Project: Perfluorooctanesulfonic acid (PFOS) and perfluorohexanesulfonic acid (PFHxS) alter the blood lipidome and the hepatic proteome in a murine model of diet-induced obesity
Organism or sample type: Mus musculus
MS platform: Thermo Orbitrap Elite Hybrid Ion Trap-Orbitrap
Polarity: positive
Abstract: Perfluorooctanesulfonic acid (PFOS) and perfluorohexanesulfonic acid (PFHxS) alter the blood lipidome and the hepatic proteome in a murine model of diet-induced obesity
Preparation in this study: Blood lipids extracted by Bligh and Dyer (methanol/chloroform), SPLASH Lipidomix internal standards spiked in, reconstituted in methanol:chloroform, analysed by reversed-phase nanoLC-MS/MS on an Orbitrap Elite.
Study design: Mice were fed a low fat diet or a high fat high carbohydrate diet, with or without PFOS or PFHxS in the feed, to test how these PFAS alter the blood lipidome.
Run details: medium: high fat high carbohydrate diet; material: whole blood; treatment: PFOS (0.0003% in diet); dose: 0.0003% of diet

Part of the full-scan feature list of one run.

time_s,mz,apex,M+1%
2505,635.128,1.6e4,48
2521,469.313,8.7e4,-
2533,352.340,6.4e5,17
2533,1039.268,3.2e5,-
2533,446.120,1.5e5,-
2533,964.251,1.1e5,-
2533,577.125,7.4e4,42
2533,639.627,4.7e4,45
2533,565.565,3.1e4,34
2533,369.351,2.9e4,23
2533,967.246,2.8e4,-
2533,593.156,2.7e4,38
2533,418.996,2.6e4,-
2533,651.143,2.4e4,61
2533,667.174,2.3e4,54
2533,593.596,2.0e4,45
2533,369.122,1.9e4,-
2533,637.091,1.6e4,59
2533,505.088,1.5e4,31
2533,447.099,1.5e4,25
2533,607.619,1.4e4,-
2533,610.182,1.3e4,-
2533,521.117,1.3e4,-
2533,1024.237,1.2e4,48
2533,623.039,1.1e4,53
2533,1334.345,1.1e4,-
2533,383.331,1.1e4,23
2533,579.104,9.3e3,41
2533,653.122,8.8e3,-
2537,373.098,4.1e5,-
2537,425.288,4.6e4,15
2537,565.070,1.2e4,50
2537,709.166,1.1e4,-
2537,554.174,9.7e3,37
2560,374.097,5.1e4,-
2562,559.131,7.2e5,48
2562,375.095,1.7e4,-
2565,433.088,1.2e4,-
2569,758.220,2.9e4,64
2569,607.619,1.0e4,50
2582,725.162,3.0e4,-
2582,709.147,2.9e4,54
2582,565.565,2.7e4,40
2582,610.182,1.8e4,41
2582,1024.237,1.4e4,-
2582,505.088,1.4e4,-
2582,417.040,1.0e4,-
2582,524.369,9.3e3,-
2582,354.347,8.1e3,-
2582,415.357,7.8e3,-
2582,623.614,7.7e3,37
2595,469.081,1.2e4,29
2617,353.267,2.1e4,-
2639,354.346,9.6e3,20
2639,857.183,8.0e3,55
2665,355.070,1.2e7,36
2665,633.149,1.1e6,53
2665,446.121,5.8e5,-
2665,373.098,4.8e5,-
2665,447.117,3.0e5,16
2665,577.125,1.7e5,43
2665,359.063,9.6e4,5
2665,593.156,9.0e4,48
2665,628.194,7.5e4,46
2665,374.097,5.4e4,8
2665,375.095,1.9e4,11
2665,366.373,1.6e4,30
2665,374.079,9.4e3,-
2702,595.583,2.7e4,45
2706,369.352,9.5e4,23
2706,467.102,2.5e4,31
2706,354.337,1.6e4,-
2719,783.165,2.6e4,71
2732,352.340,1.2e6,22
2745,963.251,3.5e6,93
2745,1037.269,2.2e6,101
2745,889.232,1.1e6,86
2745,815.213,1.1e6,77
2745,1111.287,8.8e5,103
2745,1185.306,5.7e5,111
2745,577.126,5.3e5,41
2745,651.144,4.5e5,52
2745,1003.242,4.5e5,96
2745,519.138,4.3e5,31
2745,741.194,3.9e5,60
2745,667.176,3.7e5,56
2745,855.205,3.5e5,68
2745,947.219,3.3e5,84
2745,1260.325,3.2e5,103
2745,998.287,3.1e5,85
2745,1077.261,2.7e5,105
2745,1259.324,2.6e5,-
2745,929.224,2.4e5,78
2745,725.163,2.3e5,59
2745,781.187,2.2e5,56
2745,799.182,2.1e5,72
2745,850.250,1.9e5,71
2745,1072.305,1.8e5,99
2745,702.213,1.6e5,54
2745,924.269,1.5e5,74
2745,1021.237,1.5e5,101
2745,521.118,1.4e5,29
2745,873.200,1.3e5,81
2745,593.157,1.1e5,35
2745,1151.279,8.7e4,106
2745,595.136,8.6e4,39
2745,760.584,8.3e4,43
2745,765.155,8.2e4,54
2745,758.568,8.1e4,55
2745,447.100,8.0e4,29
2745,776.231,7.9e4,64
2745,980.276,7.4e4,78
2745,908.237,7.0e4,81
2745,760.200,6.6e4,62
2745,913.193,6.4e4,79
2745,1334.344,6.3e4,117
2745,734.568,6.2e4,55
2745,1146.324,6.1e4,104
2745,637.092,5.7e4,52
2745,1225.298,5.4e4,119
2745,1096.257,4.8e4,66
2745,1333.343,4.6e4,-
2745,1095.256,4.3e4,-
2745,579.106,4.1e4,33
2745,653.125,4.0e4,48
2745,1220.343,3.8e4,115
2745,727.142,3.4e4,45
2745,987.210,3.4e4,82
2745,982.253,3.3e4,78
2745,788.615,3.2e4,38
2745,786.600,3.1e4,39
2745,1299.317,2.8e4,118
2745,821.552,2.8e4,60
2745,783.166,2.7e4,60
2745,685.186,2.7e4,-
2745,691.713,2.6e4,53
2745,843.566,2.6e4,86
2745,799.541,2.4e4,95
2745,711.111,2.4e4,71
2745,669.155,2.4e4,-
2745,1170.275,2.3e4,73
2745,857.184,2.3e4,70
2745,875.179,2.2e4,54
2745,1295.362,2.2e4,117
2745,777.527,2.2e4,94
2745,755.513,2.1e4,69
2745,784.584,1.9e4,48
2745,810.600,1.9e4,62
2745,865.579,1.9e4,63
2745,801.161,1.9e4,-
2745,675.675,1.9e4,40
2745,1169.274,1.8e4,-
2745,806.568,1.8e4,48
2745,362.024,1.7e4,-
2745,733.501,1.7e4,75
2745,1294.361,1.7e4,-
2745,785.130,1.6e4,72
2745,802.161,1.5e4,61
2745,534.970,1.5e4,-
2745,550.021,1.5e4,53
2745,985.232,1.5e4,97
2745,543.099,1.5e4,43
2745,839.174,1.4e4,72
2745,758.221,1.3e4,51
2745,463.131,1.3e4,-
2745,1098.235,1.3e4,107
2745,1055.296,1.3e4,-
2745,790.535,1.2e4,-
2745,1025.214,1.2e4,-
2745,1097.234,1.2e4,-
2745,834.218,1.1e4,72
2745,1056.271,1.1e4,-
2745,1061.227,1.1e4,106
2745,794.568,1.0e4,-
2745,931.202,1.0e4,71
2745,697.059,1.0e4,-
2745,1054.295,1.0e4,-
2745,713.090,1.0e4,-
2745,608.987,1.0e4,-
2745,1409.362,9.9e3,-
2745,673.554,9.9e3,-
2745,768.553,9.6e3,-
2745,551.503,9.0e3,-
2745,624.039,8.5e3,-
2745,705.500,8.4e3,-
2745,1171.253,8.2e3,-
2745,433.046,7.9e3,-
2745,375.077,7.4e3,-
2749,537.535,7.0e5,31
2749,639.628,1.8e5,44
2749,593.596,5.6e4,53
2749,491.052,3.9e4,-
2749,549.021,2.5e4,-
2749,565.565,2.3e4,53
2749,524.370,1.3e4,28
2749,579.534,1.3e4,25
2749,354.347,1.2e4,-
2749,469.328,9.1e3,-
2749,550.627,7.4e3,-
2753,383.331,1.6e4,-
2811,381.298,2.5e4,23
2836,359.028,6.6e5,18
2836,651.144,3.3e5,-
2836,433.082,1.9e5,-
2836,400.985,1.7e5,24
2836,402.964,3.1e4,-
2840,429.089,1.4e7,43
2840,445.120,2.1e6,42
2840,707.168,1.2e6,63
2840,667.175,4.0e5,51
2840,702.212,1.9e5,51
2840,373.104,2.7e4,31
2840,449.113,2.7e4,15
2840,413.058,1.6e4,42
2840,685.186,1.6e4,-
2840,463.130,1.3e4,29
2840,359.069,1.0e4,-
2840,427.922,9.0e3,-
2877,1021.237,4.3e4,-
2877,857.184,2.0e4,-
2877,984.251,1.3e4,51
2877,859.181,1.3e4,-
2877,859.202,9.2e3,41
2877,990.209,8.7e3,-
2877,669.154,8.5e3,-
2877,953.214,7.9e3,-
2886,515.412,1.3e4,33
2886,1301.317,1.2e4,-
2886,537.394,8.4e3,-
2886,810.600,8.1e3,57
2886,1296.361,8.1e3,-
2890,949.218,1.5e5,-
2890,858.184,1.5e4,-
2890,915.190,1.5e4,-
2890,1170.275,1.1e4,-
2890,1192.300,9.6e3,-
2890,1169.275,8.9e3,-
2911,369.122,5.3e4,-
2923,403.963,8.5e3,-
2927,489.056,2.1e5,-
2927,370.121,1.1e4,-
2932,419.995,1.9e4,-
2944,617.118,1.0e4,50
2948,563.074,9.1e4,42
2948,418.995,6.0e4,-
2948,1004.283,1.2e4,-
2948,623.040,1.2e4,-
2952,475.003,7.6e4,32
2952,495.266,6.4e4,32
2952,418.033,3.5e4,-
2952,439.203,3.5e4,23
2952,399.006,1.4e4,36
2952,359.070,1.0e4,-
2957,415.037,1.0e6,-
2957,607.390,2.6e5,32
2957,551.328,7.3e4,32
2957,490.055,6.0e4,-
2957,434.082,2.2e4,-
2957,460.951,1.3e4,32
2957,383.141,1.2e4,-
2957,419.031,1.2e4,-
2957,435.078,8.1e3,-
2961,857.184,1.3e4,-
2965,503.108,5.8e6,50
2965,507.101,1.0e5,22
2965,522.136,2.8e4,26
2965,492.052,1.3e4,-
2965,354.347,9.5e3,-
2969,367.992,6.6e4,21
2977,506.105,5.5e5,-
2977,368.425,1.2e4,-
2981,519.139,5.6e5,31
2981,565.071,2.9e4,-
2981,551.503,9.4e3,-
2981,550.628,8.4e3,-
2985,663.454,2.1e6,44
2985,651.145,8.1e5,53
2985,667.176,5.3e5,50
2985,521.118,1.2e5,36
2985,736.543,4.0e4,41
2985,579.106,3.8e4,46
2985,711.111,2.6e4,43
2985,727.143,2.1e4,-
2985,728.143,1.8e4,56
2985,785.130,1.6e4,-
2985,655.122,1.3e4,-
2989,764.574,2.4e6,52
2989,684.203,8.7e5,56
2989,725.164,5.2e5,57
2989,873.202,4.3e5,79
2989,689.158,2.2e5,55
2989,595.138,9.8e4,48
2989,729.160,3.3e4,-
2989,1022.284,1.4e4,-
2989,879.196,1.1e4,-
2989,598.134,1.1e4,-
2989,650.670,9.1e3,-
2993,447.099,6.2e4,31
2993,1333.343,3.5e4,122
2993,936.219,2.1e4,-
2993,382.044,1.7e4,-
2993,1136.247,1.7e4,92
2997,963.253,1.2e7,95
2997,889.233,4.7e6,90
2997,1112.288,2.0e6,92
2997,1111.288,1.8e6,-
2997,1037.269,1.7e6,102
2997,947.221,9.8e5,90
2997,1185.306,5.9e5,111
2997,1225.298,1.9e5,122
2997,1259.324,1.7e5,121
2997,799.182,1.6e5,69
2997,913.194,1.4e5,83
2997,983.279,1.3e5,-
2997,1021.237,1.1e5,99
2997,1096.257,8.1e4,79
2997,1095.256,7.1e4,-
2997,1299.317,6.4e4,107
2997,1055.295,4.3e4,61
2997,1294.361,3.2e4,124
2997,1023.212,3.1e4,96
2997,523.114,3.0e4,30
2997,431.068,1.9e4,-
2997,654.124,1.7e4,-
2997,1063.205,1.5e4,-
2997,1305.438,1.5e4,104
2997,1133.268,1.4e4,102
2997,803.159,1.1e4,-
2997,841.154,1.1e4,-
2997,1156.400,1.0e4,113
2997,433.047,1.0e4,-
2997,1132.292,9.9e3,-
3001,1003.243,5.5e6,95
3001,929.225,3.1e6,88
3001,1151.279,6.0e5,103
3001,1077.261,5.7e5,100
3001,980.277,4.2e5,-
3001,985.233,1.8e5,83
3001,373.080,4.3e4,21
3001,1062.228,4.3e4,59
3001,1019.215,3.8e4,-
3001,1061.227,3.5e4,-
3001,1059.250,2.8e4,99
3001,985.275,2.5e4,-
3001,933.202,2.5e4,43
3001,801.161,2.2e4,-
3001,1129.314,2.2e4,-
3001,1128.313,1.9e4,-
3001,1169.276,1.9e4,112
3001,1064.207,1.9e4,-
3001,1158.276,1.8e4,-
3001,1054.349,1.7e4,88
3001,1230.418,1.6e4,119
3001,1024.283,1.3e4,81
3001,730.160,1.3e4,-
3001,786.130,1.0e4,-
3001,1028.220,9.1e3,-
3005,1082.381,5.6e4,89
3005,669.155,3.1e4,64
3005,839.175,2.7e4,61
3005,1008.361,2.7e4,82
3005,945.199,2.6e4,-
3005,1065.204,2.1e4,76
3005,922.291,1.7e4,-
3005,1140.219,1.6e4,-
3005,1100.255,1.2e4,-
3005,848.272,1.2e4,-
3005,853.227,1.0e4,-
3005,1210.269,1.0e4,-
3009,786.182,5.6e4,36
3009,1054.295,3.9e4,-
3009,597.134,3.1e4,-
3009,1056.271,3.0e4,-
3009,911.215,2.9e4,-
3009,912.215,2.9e4,-
3009,1135.245,1.4e4,-
3009,1099.233,1.3e4,-
3009,1373.336,1.3e4,119
3009,1139.217,1.3e4,-
3009,688.445,9.9e3,-
3009,1012.302,9.6e3,102
3009,842.155,8.9e3,-
3009,835.219,8.6e3,-
3009,1071.229,8.6e3,-
3009,507.084,8.3e3,-
3013,815.214,1.0e6,73
3013,981.278,3.6e5,73
3013,1146.324,3.4e5,100
3013,1072.305,2.9e5,99
3013,987.211,1.7e5,96
3013,908.238,1.2e5,78
3013,1220.342,1.1e5,111
3013,728.162,8.8e4,-
3013,837.195,7.2e4,77
3013,984.279,6.2e4,-
3013,991.210,4.7e4,51
3013,1157.276,4.4e4,-
3013,802.181,4.2e4,41
3013,1020.216,3.2e4,78
3013,1026.219,2.2e4,67
